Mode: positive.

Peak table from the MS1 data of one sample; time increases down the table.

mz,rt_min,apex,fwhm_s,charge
121.125,0.08,5.1e0,3,-
112.963,0.08,1.1e1,3,-
130.972,0.11,3.6e1,6,-
107.074,0.11,5.1e0,3,-
185.987,0.12,2.2e1,7,-
143.966,0.14,2.7e1,3,-
135.946,0.14,1.4e1,6,-
186.960,0.14,2.0e1,3,-
141.002,0.17,8.7e0,4,-
118.946,0.18,2.3e1,5,-
145.930,0.18,1.6e1,9,-
111.977,0.19,6.1e0,5,-
184.989,0.19,8.5e0,5,-
144.952,0.19,5.1e0,3,-
117.941,0.22,2.0e1,3,-
111.026,0.24,6.1e0,4,-
159.969,0.25,9.1e0,6,-
101.969,0.25,6.1e0,6,-
139.032,0.25,5.1e0,3,-
139.032,0.27,5.1e0,3,-
140.998,0.28,8.0e0,5,-
115.970,0.28,6.9e0,4,-
125.974,0.28,5.1e0,3,-
135.946,0.30,1.5e1,9,-
155.007,0.31,3.9e1,5,-
453.781,0.32,5.3e0,5,-
149.953,0.33,6.1e0,8,-
117.942,0.34,2.1e1,5,-
185.988,0.34,1.9e1,4,-
145.960,0.34,1.9e1,7,-
130.973,0.35,3.4e1,12,-
128.952,0.35,2.8e1,7,-
241.889,0.36,1.7e1,4,-
107.961,0.36,6.1e0,4,-
143.960,0.37,2.8e1,4,-
146.942,0.39,5.1e0,3,-
118.947,0.40,1.4e1,14,-
117.938,0.41,2.0e1,11,-
139.970,0.42,1.8e1,4,-
111.971,0.42,6.7e0,4,-
262.875,0.43,1.0e1,3,-
241.893,0.44,2.0e1,5,-
142.962,0.45,1.8e1,4,-
155.004,0.46,3.1e1,6,-
112.958,0.46,7.1e0,5,-
156.019,0.47,5.1e0,3,-
130.968,0.47,2.6e1,3,-
155.008,0.48,2.9e1,3,-
118.944,0.48,1.8e1,11,-
139.966,0.51,1.8e1,6,-
143.963,0.52,2.6e1,6,-
182.968,0.52,1.1e1,2,-
149.956,0.53,5.1e0,4,-
143.961,0.55,3.0e1,9,-
102.094,0.57,2.0e1,14,-
130.971,0.57,2.9e1,7,-
156.006,0.59,6.1e0,3,-
146.944,0.60,5.1e0,5,-
453.782,0.61,5.1e0,5,-
139.969,0.62,2.0e1,3,-
201.010,0.63,1.7e1,5,-
275.906,0.63,6.1e0,4,-
128.956,0.65,3.5e1,16,-
155.005,0.65,3.3e1,3,-
146.171,0.69,2.8e1,4,-
189.100,0.70,4.3e1,5,-
445.837,0.70,3.9e1,4,-
703.789,0.70,3.4e1,2,-
497.902,0.70,2.3e1,3,-
110.269,0.70,2.2e1,3,-
100.027,0.71,3.9e1,4,-
498.905,0.71,3.8e1,2,-
327.905,0.71,2.7e1,3,-
713.783,0.71,1.8e1,3,-
785.818,0.71,1.8e1,3,-
190.105,0.71,1.3e1,4,-
798.784,0.71,1.0e1,4,-
204.975,0.71,1.0e1,3,-
153.038,0.72,2.3e1,5,-
226.906,0.72,1.8e1,3,-
257.946,0.72,1.2e1,4,-
149.957,0.73,3.2e1,5,-
117.948,0.73,3.1e1,4,-
398.845,0.73,8.1e0,4,-
105.968,0.73,7.1e0,4,-
999.523,0.78,3.9e1,3,-
1213.391,0.79,4.4e1,3,-
1538.266,0.79,3.1e1,2,-
285.014,0.86,2.9e1,3,-
177.066,0.87,4.5e1,4,-
145.054,0.88,2.4e1,3,-
442.981,0.91,1.6e1,4,-
519.011,0.92,2.3e1,2,-
351.078,0.93,3.5e1,4,-
462.192,0.93,3.2e1,4,-
109.032,0.94,3.9e1,5,-
1227.373,0.94,3.8e1,2,-
133.062,0.94,2.8e1,4,-
115.039,0.95,2.5e1,4,-
175.116,0.95,1.7e1,4,-
143.035,0.95,1.3e1,5,-
112.053,0.96,4.2e1,3,-
338.101,0.96,3.1e1,3,-
775.129,0.96,2.0e1,5,-
397.043,0.96,3.5e1,3,-
486.037,0.96,2.9e1,3,-
495.019,0.97,3.2e1,6,-
322.972,0.99,2.4e1,3,-
113.970,0.99,2.2e1,7,-
285.912,0.99,9.1e0,3,-
130.416,1.00,2.2e1,2,-
363.009,1.00,2.1e1,5,-
102.094,1.01,1.0e1,2,-
105.111,1.01,7.1e0,3,-
460.203,1.01,3.0e1,3,-
184.075,1.02,1.2e1,5,-
277.977,1.03,4.3e1,5,-
231.006,1.04,1.3e1,4,-
145.973,1.06,5.1e0,4,-
145.051,1.07,9.1e0,3,-
265.014,1.07,1.6e1,4,-
288.924,1.07,6.4e0,3,-
177.959,1.08,8.3e0,4,-
543.135,1.09,3.9e1,3,-
115.042,1.09,1.1e1,3,-
322.972,1.11,3.4e1,3,-
187.939,1.11,8.1e0,5,-
186.020,1.11,6.7e0,4,-
205.957,1.12,3.7e1,10,-
277.035,1.12,1.5e1,5,-
105.117,1.12,1.0e1,9,-
129.027,1.12,5.1e0,4,-
348.077,1.12,3.0e1,3,-
337.095,1.13,1.8e1,5,-
101.028,1.14,6.1e0,5,-
325.047,1.15,2.9e1,5,-
158.964,1.15,1.5e1,4,-
276.125,1.16,2.3e1,5,-
185.007,1.21,1.7e1,5,-
130.047,1.21,1.6e1,5,-
155.006,1.22,2.4e1,4,-
145.967,1.22,1.4e1,8,-
128.039,1.23,5.1e0,5,-
130.977,1.23,1.7e1,6,-
114.973,1.24,1.2e1,6,-
158.968,1.25,2.3e1,8,-
185.956,1.25,1.8e1,7,-
115.041,1.25,1.7e1,4,-
102.096,1.25,1.7e1,4,-
245.005,1.26,1.0e1,3,-
139.035,1.27,1.3e1,5,-
142.972,1.27,8.2e0,5,-
495.034,1.27,5.8e0,4,-
147.082,1.28,1.1e1,3,-
132.088,1.29,1.5e1,4,-
101.026,1.29,8.1e0,6,-
472.208,1.30,3.1e1,2,-
136.067,1.30,2.2e1,4,-
157.013,1.30,1.1e1,5,-
259.965,1.31,8.1e0,4,-
161.098,1.32,2.9e1,2,-
124.042,1.34,1.2e1,6,-
116.076,1.34,7.1e0,4,-
113.968,1.34,4.0e1,5,-
381.091,1.34,3.0e1,3,-
242.993,1.34,3.0e1,3,-
143.036,1.34,1.7e1,5,-
115.970,1.34,7.1e0,6,-
256.944,1.34,5.1e0,4,-
147.086,1.35,7.1e0,3,-
169.018,1.36,3.4e1,5,-
125.025,1.36,1.3e1,5,-
118.944,1.36,8.1e0,6,-
128.953,1.37,2.4e1,4,-
277.038,1.38,1.5e1,4,-
189.047,1.38,1.4e1,3,-
127.039,1.38,6.5e0,3,-
307.033,1.40,1.8e1,4,-
128.958,1.40,1.8e1,3,-
229.166,1.40,1.0e1,4,-
117.938,1.40,8.1e0,11,-
255.950,1.40,5.1e0,5,-
143.964,1.41,1.8e1,5,-
303.986,1.41,9.1e0,5,-
129.022,1.42,6.9e0,8,-
140.963,1.43,5.1e0,4,-
128.953,1.45,1.8e1,2,-
102.092,1.46,2.1e1,9,-
113.028,1.47,4.5e1,4,-
347.970,1.47,1.6e1,4,-
107.068,1.47,6.1e0,5,-
143.038,1.48,3.7e1,3,-
247.134,1.48,2.9e1,4,-
450.983,1.49,3.1e1,4,-
141.018,1.49,2.4e1,4,-
201.961,1.50,3.8e1,6,-
287.981,1.50,3.5e1,5,-
130.053,1.50,3.2e1,8,-
391.993,1.50,2.8e1,5,-
643.165,1.50,2.5e1,2,-
363.554,1.50,2.3e1,3,-
348.975,1.50,6.1e0,3,-
158.013,1.51,8.1e0,4,-
229.162,1.52,4.0e1,4,-
143.958,1.52,1.6e1,2,-
346.128,1.54,2.5e1,3,-
175.115,1.54,9.1e0,3,-
113.969,1.56,4.5e1,4,-
155.003,1.56,2.6e1,7,-
428.037,1.56,8.1e0,5,-
111.973,1.56,5.1e0,6,-
130.971,1.56,2.6e1,6,-
153.043,1.56,1.3e1,3,-
135.952,1.56,6.1e0,2,-
201.008,1.58,7.1e0,4,-
344.938,1.58,7.1e0,6,-
113.967,1.59,4.4e1,3,-
337.604,1.62,6.1e0,4,-
187.115,1.62,5.1e0,3,-
228.976,1.62,2.1e1,5,-
102.095,1.62,2.0e1,12,-
275.999,1.63,7.1e0,4,-
114.968,1.64,1.1e1,3,-
170.082,1.64,9.6e0,5,-
157.025,1.66,9.1e0,4,-
149.958,1.66,6.1e0,4,-
128.953,1.67,2.2e1,5,-
117.937,1.67,1.4e1,11,-
145.966,1.68,1.3e1,7,-
385.112,1.68,1.0e1,2,-
118.947,1.68,7.1e0,3,-
123.045,1.68,7.1e0,4,-
127.036,1.68,6.1e0,4,-
130.971,1.69,2.8e1,3,-
111.026,1.70,4.9e0,4,-
155.007,1.72,2.7e1,4,-
193.933,1.72,9.1e0,3,-
156.971,1.72,5.1e0,4,-
143.963,1.73,2.9e1,13,-
323.091,1.74,1.8e1,5,-
127.042,1.74,8.1e0,4,-
107.949,1.74,4.6e0,6,-
140.955,1.75,6.1e0,3,-
111.040,1.76,5.1e0,4,-
128.950,1.77,2.1e1,3,-
275.887,1.77,7.1e0,6,-
185.953,1.78,1.3e1,3,-
111.971,1.78,7.1e0,5,-
128.036,1.78,6.1e0,4,-
257.567,1.78,5.1e0,4,-
104.110,1.79,7.2e0,5,-
115.969,1.79,5.8e0,4,-
514.138,1.80,3.8e1,5,-
313.577,1.81,1.0e1,5,-
130.052,1.82,2.6e1,14,-
644.160,1.82,2.5e1,4,-
118.945,1.82,6.3e0,4,-
290.582,1.83,7.1e0,6,-
635.223,1.84,1.7e1,3,-
139.970,1.85,9.9e0,6,-
102.130,1.85,7.1e0,6,-
104.106,1.85,7.1e0,4,-
542.067,1.85,5.1e0,5,-
158.967,1.86,3.8e1,16,-
130.971,1.86,2.4e1,7,-
145.014,1.86,7.1e0,5,-
355.077,1.87,4.3e1,5,-
538.127,1.87,2.0e1,6,-
666.089,1.88,3.6e1,3,-
130.055,1.88,3.3e1,7,-
298.577,1.88,1.5e1,4,-
148.051,1.88,1.5e1,2,-
347.055,1.89,1.5e1,3,-
269.169,1.89,4.3e1,2,-
549.241,1.90,1.1e1,4,-
316.087,1.91,3.5e1,3,-
159.031,1.91,1.5e1,4,-
115.969,1.91,1.2e1,6,-
170.048,1.92,4.5e1,3,-
185.955,1.92,1.3e1,4,-
186.961,1.92,1.3e1,4,-
205.035,1.93,2.1e1,4,-
142.054,1.93,1.6e1,3,-
114.971,1.93,1.2e1,8,-
241.157,1.94,4.1e1,7,-
233.156,1.94,1.5e1,3,-
117.940,1.94,9.9e0,8,-
155.974,1.94,6.1e0,4,-
114.978,1.94,9.8e0,5,-
347.066,1.94,6.1e0,4,-
154.963,1.96,5.9e0,3,-
121.067,1.99,2.3e1,4,-
247.131,1.99,2.2e1,3,-
155.006,2.00,3.1e1,5,-
201.016,2.00,1.1e1,7,-
128.957,2.01,2.5e1,12,-
143.960,2.01,1.7e1,4,-
114.967,2.02,7.2e0,6,-
116.075,2.04,2.0e1,4,-
102.092,2.04,1.8e1,4,-
203.033,2.05,4.1e0,3,-
307.080,2.06,1.1e1,5,-
107.080,2.06,6.1e0,4,-
139.963,2.07,9.1e0,6,-
193.938,2.08,6.1e0,5,-
159.968,2.08,5.1e0,5,-
241.158,2.10,1.6e1,3,-
158.015,2.10,6.1e0,5,-
130.970,2.13,3.3e1,10,-
111.984,2.13,1.3e1,4,-
484.113,2.13,5.1e0,10,-
422.114,2.15,4.4e1,4,-
140.994,2.15,7.6e0,5,-
258.141,2.15,5.8e0,2,-
229.157,2.16,4.5e1,3,-
201.006,2.16,1.6e1,5,-
220.061,2.16,6.1e0,4,-
262.863,2.16,5.1e0,2,-
143.038,2.17,5.1e0,4,-
481.110,2.19,2.1e1,2,-
128.955,2.20,3.7e1,21,-
111.022,2.20,1.6e1,8,-
115.978,2.20,7.2e0,3,-
169.980,2.20,5.4e0,3,-
130.973,2.21,4.2e1,10,-
112.960,2.21,7.1e0,11,-
152.069,2.21,6.1e0,5,-
114.975,2.22,1.2e1,4,-
155.010,2.25,4.2e1,7,-
155.006,2.26,3.9e1,12,-
142.968,2.26,1.6e1,9,-
115.965,2.27,9.5e0,5,-
275.907,2.27,7.1e0,3,-
111.023,2.29,1.8e1,6,-
150.063,2.29,4.7e0,5,-
538.141,2.31,4.4e1,3,-
159.960,2.32,6.6e0,3,-
201.013,2.33,2.0e1,14,-
115.969,2.33,1.2e1,4,-
158.009,2.33,6.5e0,4,-
186.963,2.33,2.6e1,16,-
347.123,2.33,6.9e0,5,-
120.084,2.34,6.1e0,4,-
156.008,2.34,6.1e0,5,-
110.016,2.36,5.1e0,4,-
102.095,2.37,2.7e1,22,1
111.991,2.38,8.1e0,6,-
314.176,2.38,5.1e0,5,-
217.165,2.39,3.0e1,3,-
141.000,2.40,7.1e0,7,-
241.890,2.41,8.1e0,6,-
142.991,2.41,4.1e0,4,-
112.016,2.44,1.3e1,3,-
130.970,2.45,4.0e1,16,-
201.010,2.45,1.8e1,8,-
110.017,2.45,8.1e0,2,-
137.967,2.45,4.1e0,5,-
215.143,2.47,9.1e0,5,-
102.091,2.48,1.8e1,4,-
155.008,2.49,3.5e1,7,-
153.082,2.49,5.1e0,3,-
452.170,2.49,2.0e1,2,-
131.969,2.49,5.1e0,5,-
185.992,2.50,2.2e1,6,-
243.990,2.52,1.0e1,4,-
171.032,2.52,8.1e0,2,-
156.010,2.54,4.4e0,4,-
145.969,2.55,9.1e0,5,-
193.940,2.55,4.1e0,5,-
103.053,2.56,1.1e1,4,-
110.023,2.56,7.1e0,5,-
219.142,2.59,1.3e1,3,-
311.137,2.60,1.9e1,3,-
155.008,2.64,4.4e1,9,-
128.956,2.64,4.1e1,18,-
142.971,2.64,1.4e1,3,-
404.153,2.64,1.1e1,4,-
384.125,2.65,3.1e1,3,-
115.969,2.65,1.2e1,8,-
130.971,2.66,3.6e1,12,-
249.136,2.67,1.3e1,3,-
171.068,2.67,1.2e1,3,-
139.033,2.67,7.6e0,5,-
149.956,2.67,7.1e0,4,-
332.184,2.68,9.1e0,3,-
115.965,2.70,1.5e1,7,-
128.953,2.71,3.4e1,4,-
404.160,2.71,3.0e1,8,-
111.021,2.71,2.6e1,29,-
201.011,2.71,2.2e1,11,-
145.930,2.71,9.4e0,7,-
195.921,2.71,6.1e0,5,-
258.889,2.72,5.1e0,5,-
182.989,2.73,1.6e1,5,-
132.109,2.73,8.1e0,3,-
112.968,2.74,1.4e1,10,-
102.015,2.74,6.1e0,14,-
275.902,2.74,5.1e0,4,-
126.956,2.75,5.3e0,5,-
143.963,2.76,1.3e1,4,-
